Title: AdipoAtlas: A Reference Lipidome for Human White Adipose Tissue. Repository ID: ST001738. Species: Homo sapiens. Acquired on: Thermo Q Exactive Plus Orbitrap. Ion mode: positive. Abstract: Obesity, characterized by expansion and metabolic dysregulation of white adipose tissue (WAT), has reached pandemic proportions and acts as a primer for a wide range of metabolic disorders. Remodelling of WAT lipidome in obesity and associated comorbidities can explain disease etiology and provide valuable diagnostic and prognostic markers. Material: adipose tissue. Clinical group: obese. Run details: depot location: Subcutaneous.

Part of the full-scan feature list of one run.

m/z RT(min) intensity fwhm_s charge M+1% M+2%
521.257 0.99 1.2e6 5 - - -
609.309 0.99 1.1e6 4 - - -
487.299 0.99 1.1e6 9 2 49 -
459.268 0.99 1.1e6 6 - - -
514.638 0.99 1.1e6 4 3 48 -
534.313 0.99 1.0e6 6 - - -
445.288 0.99 9.8e5 5 2 53 -
599.391 0.99 9.7e5 9 - - -
301.126 0.99 9.7e5 9 - - -
481.262 0.99 9.5e5 5 - - -
696.438 0.99 8.9e5 5 - - -
324.694 0.99 8.8e5 8 - - -
229.155 0.99 8.8e5 9 - - -
367.208 0.99 8.7e5 8 - - -
499.962 0.99 8.6e5 6 3 89 -
390.733 0.99 8.3e5 8 - - -
613.359 0.99 8.1e5 7 - - -
154.985 0.99 8.1e5 7 - - -
525.289 0.99 8.1e5 6 - - -
519.321 0.99 8.0e5 6 - - -
415.241 0.99 7.6e5 6 - - -
350.196 0.99 7.4e5 7 - - -
780.459 0.99 7.1e5 6 - - -
666.391 0.99 6.9e5 7 - - -
335.685 0.99 6.9e5 6 - - -
569.315 0.99 6.8e5 6 - - -
411.234 0.99 6.8e5 8 - - -
432.743 0.99 6.6e5 4 - - -
906.826 0.99 6.6e5 6 - - -
507.794 0.99 6.5e5 4 - - -
360.238 0.99 6.4e5 8 - - -
475.326 0.99 6.3e5 6 - - -
257.100 0.99 6.1e5 6 - - -
530.281 0.99 5.9e5 7 - - -
653.336 0.99 5.8e5 5 - - -
613.341 0.99 5.8e5 4 - - -
486.255 0.99 5.4e5 8 - - -
443.765 0.99 5.4e5 8 - - -
184.108 0.99 5.3e5 9 - - -
367.196 0.99 5.3e5 11 - - -
337.700 0.99 5.2e5 6 - - -
399.738 0.99 5.1e5 8 - - -
323.170 0.99 4.8e5 9 - - -
290.959 0.99 4.8e5 6 - - -
129.052 1.00 5.4e6 9 - - -
275.110 1.00 3.9e6 6 1 13 -
335.223 1.00 2.4e6 7 2 32 -
379.249 1.00 2.4e6 8 - - -
168.123 1.00 2.4e6 11 - - -
270.155 1.00 1.8e6 11 - - -
327.201 1.00 1.6e6 9 - - -
542.337 1.00 1.5e6 6 - - -
297.154 1.00 1.4e6 10 - - -
326.709 1.00 1.2e6 6 - - -
490.286 1.00 1.2e6 9 - - -
389.178 1.00 1.2e6 5 - - -
194.118 1.00 9.5e5 6 - - -
386.239 1.00 9.4e5 10 - - -
348.723 1.00 7.7e5 8 - - -
278.186 1.00 7.5e5 8 - - -
484.304 1.00 7.2e5 9 - - -
229.091 1.00 6.4e5 8 - - -
177.112 1.00 6.3e5 10 - - -
203.089 1.00 6.1e5 6 - - -
371.228 1.00 5.8e5 8 - - -
437.756 1.00 5.3e5 5 - - -
171.169 1.00 5.3e5 9 - - -
253.066 1.00 5.2e5 6 - - -
574.307 1.00 5.1e5 6 - - -
423.777 1.00 5.0e5 9 - - -
283.175 1.01 5.2e6 9 1 13 -
256.175 1.01 5.0e6 10 1 14 -
355.220 1.01 3.4e6 8 2 36 -
453.344 1.01 1.9e6 12 1 29 -
228.121 1.01 1.8e6 10 - - -
333.207 1.01 1.7e6 8 2 31 -
270.978 1.01 1.1e6 6 - - -
221.170 1.01 1.0e6 7 - - -
340.197 1.01 8.9e5 9 - - -
154.098 1.01 8.9e5 9 - - -
242.926 1.01 8.8e5 7 - - -
100.113 1.01 8.1e5 8 - - -
150.105 1.01 7.6e5 8 - - -
178.134 1.01 7.0e5 8 - - -
460.254 1.01 6.5e5 10 - - -
185.129 1.01 6.3e5 11 - - -
313.209 1.01 5.3e5 7 - - -
202.107 1.01 5.2e5 9 - - -
257.162 1.01 5.1e6 7 1 14 -
314.181 1.01 4.1e6 10 1 15 -
357.236 1.01 2.7e6 9 - - -
272.186 1.01 2.7e6 8 1 15 -
253.128 1.01 2.1e6 11 - - -
245.100 1.01 1.5e6 6 - - -
446.260 1.01 1.4e6 10 - - -
268.106 1.01 1.2e6 8 - - -
529.400 1.01 1.1e6 7 - - -
249.157 1.01 1.1e6 8 - - -
139.050 1.01 1.0e6 11 - - -
181.963 1.01 1.0e6 8 - - -
201.073 1.01 8.3e5 7 - - -
401.764 1.01 8.1e5 11 - - -
254.090 1.01 7.6e5 9 - - -
122.097 1.01 6.8e5 11 - - -
157.084 1.01 6.2e5 10 - - -
212.089 1.01 5.6e5 9 - - -
255.226 1.01 4.9e5 7 - - -
187.058 1.01 4.9e5 11 - - -
248.222 1.02 5.1e6 10 1 15 -
243.183 1.02 3.5e6 8 2 29 -
179.965 1.02 2.0e6 8 - - -
135.003 1.02 1.8e6 8 - - -
162.113 1.02 1.8e6 8 - - -
129.102 1.02 1.2e6 13 - - -
416.249 1.02 1.1e6 8 - - -
171.063 1.02 1.0e6 9 - - -
379.751 1.02 8.2e5 8 - - -
121.040 1.02 6.4e5 9 - - -
622.365 1.02 6.1e5 10 - - -
166.086 1.02 5.8e5 13 - - -
213.110 1.02 5.4e5 10 - - -
196.118 1.02 5.2e5 10 - - -
132.102 1.02 5.0e5 12 - - -
149.129 1.03 5.6e6 8 - - -
372.223 1.03 1.3e6 9 - - -
209.102 1.03 1.2e6 13 - - -
460.275 1.03 7.4e5 10 - - -
153.066 1.03 6.0e5 11 - - -
231.121 1.03 5.6e5 7 - - -
161.019 1.03 5.4e5 6 - - -
197.079 1.03 5.4e5 10 - - -
352.296 1.03 5.0e5 6 - - -
349.214 1.03 5.0e5 9 - - -
265.204 1.04 2.7e6 9 2 42 -
170.190 1.04 9.5e5 7 - - -
214.948 1.04 8.1e5 5 - - -
342.212 1.04 6.9e5 12 - - -
200.089 1.04 4.8e5 9 - - -
235.174 1.05 2.1e6 5 - - -
240.144 1.05 1.1e6 11 - - -
244.198 1.05 7.1e5 10 - - -
130.159 1.05 6.1e5 9 - - -
235.190 1.05 5.7e5 8 - - -
348.210 1.07 2.3e6 11 - - -
212.149 1.07 1.1e6 10 - - -
194.118 1.07 5.9e5 13 - - -
380.169 1.08 4.6e6 11 1 25 -
340.260 1.08 1.6e6 12 1 20 -
117.055 1.08 8.5e5 8 - - -
238.099 1.08 7.2e5 9 - - -
298.186 1.08 5.3e5 9 - - -
178.107 1.08 5.2e5 10 - - -
181.072 1.08 4.9e5 10 - - -
284.170 1.08 4.8e5 7 - - -
223.118 1.08 2.9e6 9 - - -
236.178 1.08 2.3e6 11 1 18 -
215.126 1.08 1.8e6 11 - - -
183.102 1.08 1.6e6 6 - - -
209.138 1.08 1.4e6 8 - - -
179.091 1.08 1.1e6 10 - - -
130.086 1.08 7.4e5 11 - - -
158.081 1.08 7.0e5 10 - - -
206.139 1.08 5.3e5 13 - - -
254.160 1.08 4.7e5 7 - - -
430.244 1.09 2.5e6 6 1 21 -
296.170 1.09 1.9e6 10 - - -
283.151 1.09 1.5e6 10 - - -
357.215 1.09 1.4e6 5 2 31 -
116.071 1.09 1.2e6 10 - - -
232.108 1.09 7.6e5 8 - - -
266.165 1.09 5.6e5 8 - - -
270.191 1.09 5.0e5 6 - - -
223.094 1.10 1.0e6 10 - - -
267.120 1.10 8.6e5 12 - - -
181.084 1.10 6.3e5 9 - - -
237.133 1.10 6.2e5 10 - - -
282.155 1.10 4.7e5 10 - - -
325.171 1.11 5.3e6 11 1 22 6
237.187 1.11 3.3e6 10 - - -
225.110 1.11 2.7e6 12 1 11 -
275.212 1.11 2.3e6 11 1 21 -
246.124 1.11 2.2e6 10 - - -
132.048 1.11 2.0e6 9 - - -
217.121 1.11 1.7e6 8 - - -
195.088 1.11 1.6e6 11 - - -
152.071 1.11 1.3e6 13 - - -
211.094 1.11 1.2e6 11 - - -
240.111 1.11 1.1e6 5 - - -
253.105 1.11 1.1e6 10 - - -
295.175 1.11 6.3e5 9 - - -
271.115 1.11 5.7e5 12 - - -
244.227 1.11 5.6e5 9 - - -
183.102 1.12 2.2e6 2 1 17 -
204.113 1.12 2.0e6 8 1 15 -
216.067 1.12 1.9e6 7 - - -
194.085 1.12 1.5e6 9 - - -
157.086 1.12 9.0e5 12 - - -
356.228 1.12 8.0e5 9 - - -
302.979 1.12 7.2e5 4 - - -
237.110 1.12 6.7e5 7 - - -
